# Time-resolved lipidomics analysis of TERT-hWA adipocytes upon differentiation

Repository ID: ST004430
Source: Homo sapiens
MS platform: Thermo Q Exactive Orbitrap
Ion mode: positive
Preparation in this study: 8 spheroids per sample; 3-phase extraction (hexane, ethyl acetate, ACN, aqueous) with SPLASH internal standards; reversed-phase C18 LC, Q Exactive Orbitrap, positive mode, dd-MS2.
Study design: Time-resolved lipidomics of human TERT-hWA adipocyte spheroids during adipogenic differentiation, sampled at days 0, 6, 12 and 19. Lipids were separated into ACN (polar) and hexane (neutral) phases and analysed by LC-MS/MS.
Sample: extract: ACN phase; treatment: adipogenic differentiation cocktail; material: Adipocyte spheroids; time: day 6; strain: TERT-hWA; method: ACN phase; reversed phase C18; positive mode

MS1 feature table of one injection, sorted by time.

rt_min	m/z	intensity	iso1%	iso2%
10.65	349.0604	5.0e4	-	-
10.65	265.1799	4.4e4	-	-
10.65	327.1783	4.3e4	-	-
10.65	271.2268	4.2e4	-	-
10.65	253.1425	4.2e4	-	-
10.69	710.5611	1.2e5	-	-
10.69	772.5267	1.1e5	-	-
10.69	576.4989	1.1e5	-	-
10.69	553.4227	7.3e4	-	-
10.69	686.5563	6.8e4	-	-
10.69	798.6009	6.6e4	-	-
10.69	385.2351	4.2e4	-	-
10.74	812.5418	1.1e5	51	-
10.74	700.5279	1.1e5	-	-
10.74	776.5610	8.9e4	-	-
10.74	704.5240	6.8e4	-	-
10.74	462.1473	6.1e4	-	-
10.78	572.4890	8.0e4	-	-
10.78	252.1808	5.1e4	-	-
10.78	688.5228	4.7e4	-	-
10.83	753.4236	1.6e5	-	-
10.83	745.4940	1.4e5	-	-
10.83	824.5227	1.3e5	-	-
10.83	796.5263	1.1e5	-	-
10.83	777.5661	9.9e4	-	-
10.87	721.5079	1.4e5	-	-
10.87	742.5750	8.0e4	74	-
10.87	580.4948	8.0e4	-	-
10.87	745.5939	5.1e4	-	-
10.87	270.3157	5.1e4	-	-
10.92	668.6196	1.4e5	-	-
10.92	608.5258	9.8e4	-	-
10.92	794.5687	8.4e4	-	-
10.96	585.4495	1.1e5	-	-
10.96	834.6007	9.9e4	54	-
10.96	670.1520	7.0e4	-	-
11.01	692.5592	5.9e4	-	-
11.01	769.5572	5.8e4	-	-
11.01	627.2180	3.9e4	-	-
11.05	541.4514	5.2e4	-	-
11.05	762.8208	3.7e4	-	-
11.05	375.0670	3.7e4	-	-
11.05	422.3850	3.5e4	-	-
11.05	399.2507	3.5e4	-	-
11.10	390.2492	4.2e4	-	-
11.14	792.5544	6.4e4	-	-
11.14	838.6302	4.1e4	-	-
11.14	974.8161	3.4e4	-	-
11.19	1072.3096	1.0e5	84	82
11.19	518.5157	7.3e4	-	-
11.19	730.5755	4.2e4	-	-
11.19	560.4244	3.7e4	-	-
11.23	876.5709	1.2e5	55	-
11.23	576.5569	5.4e4	-	-
11.23	407.2839	4.6e4	-	-
11.23	431.2384	4.0e4	-	-
11.23	337.2352	3.7e4	-	-
11.28	560.4721	1.1e5	-	-
11.28	271.2272	3.9e4	-	-
11.32	918.5443	6.7e4	-	-
11.32	772.5267	4.9e4	-	-
11.32	415.1861	4.5e4	-	-
11.32	452.3377	3.9e4	-	-
11.32	297.1690	3.4e4	-	-
11.37	836.6165	1.5e5	50	-
11.37	766.5369	1.0e5	-	-
11.37	352.2336	4.6e4	-	-
11.37	344.0351	3.9e4	-	-
11.41	760.5291	9.2e4	-	-
11.41	803.5446	3.4e4	-	-
11.41	409.2341	3.2e4	-	-
11.46	740.5223	1.2e5	60	-
11.46	832.5843	6.3e4	-	-
11.46	986.5304	4.1e4	-	-
11.50	790.5337	1.1e5	-	-
11.50	824.5382	5.9e4	-	-
11.50	364.2336	5.6e4	-	-
11.50	795.5734	5.4e4	-	-
11.50	360.3113	4.4e4	-	-
11.50	281.1654	4.2e4	-	-
11.50	688.5247	4.0e4	-	-
11.50	381.3414	3.7e4	-	-
11.50	283.1907	3.6e4	-	-
11.50	326.2690	3.5e4	-	-
11.54	692.5239	6.8e4	-	-
11.54	360.2378	4.2e4	-	-
11.59	778.5735	4.8e4	-	-
11.63	738.6244	7.1e4	-	-
11.68	273.1392	4.1e4	-	-
11.68	278.1318	3.8e4	-	-
11.68	311.1846	3.7e4	-	-
11.72	562.8185	5.7e4	-	-
11.72	373.0700	3.9e4	-	-
11.72	455.3143	3.8e4	-	-
11.72	399.2506	3.7e4	-	-
11.72	336.2385	3.7e4	-	-
11.77	776.5603	8.6e4	-	-
11.81	726.5447	7.7e4	-	-
11.81	317.1363	4.1e4	-	-
11.85	748.5864	1.2e5	44	-
11.85	328.2485	3.6e4	-	-
11.90	596.6104	9.1e4	-	-
11.90	949.7954	7.3e4	-	-
11.90	838.6335	6.1e4	-	-
11.94	800.6174	1.2e5	55	-
11.94	532.5314	8.7e4	-	-
11.94	630.8057	5.4e4	-	-
11.94	559.5636	4.1e4	-	-
11.94	384.3477	4.1e4	-	-
11.94	271.2272	3.9e4	-	-
11.99	276.1195	5.1e4	-	-
11.99	359.2544	4.9e4	-	-
11.99	820.7794	4.2e4	-	-
11.99	260.1942	4.2e4	-	-
11.99	777.8132	3.5e4	-	-
11.99	470.2465	3.5e4	-	-
12.03	712.2354	1.4e5	54	53
12.03	728.5601	8.4e4	50	-
12.03	366.2644	4.0e4	-	-
12.03	284.9938	3.9e4	-	-
12.03	468.8907	3.8e4	-	-
12.03	252.1810	3.8e4	-	-
12.08	770.6065	5.6e4	-	-
12.08	316.1757	4.4e4	-	-
12.08	427.8474	3.7e4	-	-
12.08	582.8635	3.5e4	-	-
12.12	770.5694	4.6e4	-	-
12.12	455.3142	4.3e4	-	-
12.12	830.8090	3.7e4	-	-
12.12	408.3114	3.7e4	-	-
12.12	309.2839	3.7e4	-	-
12.16	315.1787	3.7e4	-	-
12.16	406.3297	3.5e4	-	-
12.16	320.2437	3.4e4	-	-
12.16	316.2487	3.3e4	-	-
12.16	294.2643	3.3e4	-	-
12.21	774.5442	1.3e5	54	-
12.21	778.5753	1.2e5	51	-
12.21	796.5249	6.8e4	-	-
12.21	724.5263	6.5e4	-	-
12.21	474.4890	6.1e4	-	-
12.21	312.2529	5.1e4	-	-
12.21	389.3466	4.6e4	-	-
12.21	698.7928	3.8e4	-	-
12.21	255.1213	3.6e4	-	-
12.25	724.4909	1.1e5	-	-
12.25	563.4658	5.8e4	-	-
12.25	399.3088	3.7e4	-	-
12.25	407.2827	3.7e4	-	-
12.25	444.2874	3.5e4	-	-
12.30	719.5792	6.6e4	-	-
12.30	390.2493	3.7e4	-	-
12.34	641.5130	1.0e5	-	-
12.34	636.5577	8.4e4	-	-
12.34	322.2958	4.1e4	-	-
12.34	392.3742	3.2e4	-	-
12.39	334.2227	6.7e4	-	-
12.39	772.6223	6.4e4	-	-
12.39	328.2485	4.0e4	-	-
12.43	718.5757	1.5e5	-	-
12.43	615.4935	9.2e4	-	-
12.43	494.8305	7.7e4	-	-
12.43	796.5854	4.7e4	-	-
12.43	271.2272	4.2e4	-	-
12.43	768.5888	3.8e4	-	-
12.43	555.1776	3.5e4	-	-
12.43	635.8801	3.5e4	-	-
12.52	536.8787	3.9e4	-	-
12.52	375.0670	3.4e4	-	-
12.52	421.8892	3.4e4	-	-
12.52	277.1424	3.4e4	-	-
12.56	770.5703	6.7e4	-	-
12.56	283.1758	3.5e4	-	-
12.56	406.3297	3.4e4	-	-
12.61	772.5852	4.7e4	-	-
12.61	257.1000	4.1e4	-	-
12.61	796.6220	3.9e4	-	-
12.61	538.8005	3.7e4	-	-
12.61	327.3820	3.7e4	-	-
12.61	845.8000	3.4e4	-	-
12.65	367.1735	4.2e4	-	-
12.65	283.1157	3.9e4	-	-
12.65	397.1842	3.6e4	-	-
12.70	271.0332	7.7e4	-	-
12.70	513.3721	4.5e4	-	-
12.70	546.5469	4.2e4	-	-
12.70	803.5446	4.1e4	-	-
12.70	381.3416	3.6e4	-	-
12.74	300.1811	4.6e4	-	-
12.74	293.1365	3.7e4	-	-
12.74	341.1947	3.2e4	-	-
12.79	720.5910	1.2e5	48	-
12.79	610.5413	9.4e4	-	-
12.79	776.8076	4.2e4	-	-
12.83	754.5772	5.9e4	-	-
12.83	300.2538	4.5e4	-	-
12.83	399.2507	4.1e4	-	-
12.83	536.8037	3.7e4	-	-
12.83	384.3477	3.7e4	-	-
12.83	582.8631	3.5e4	-	-
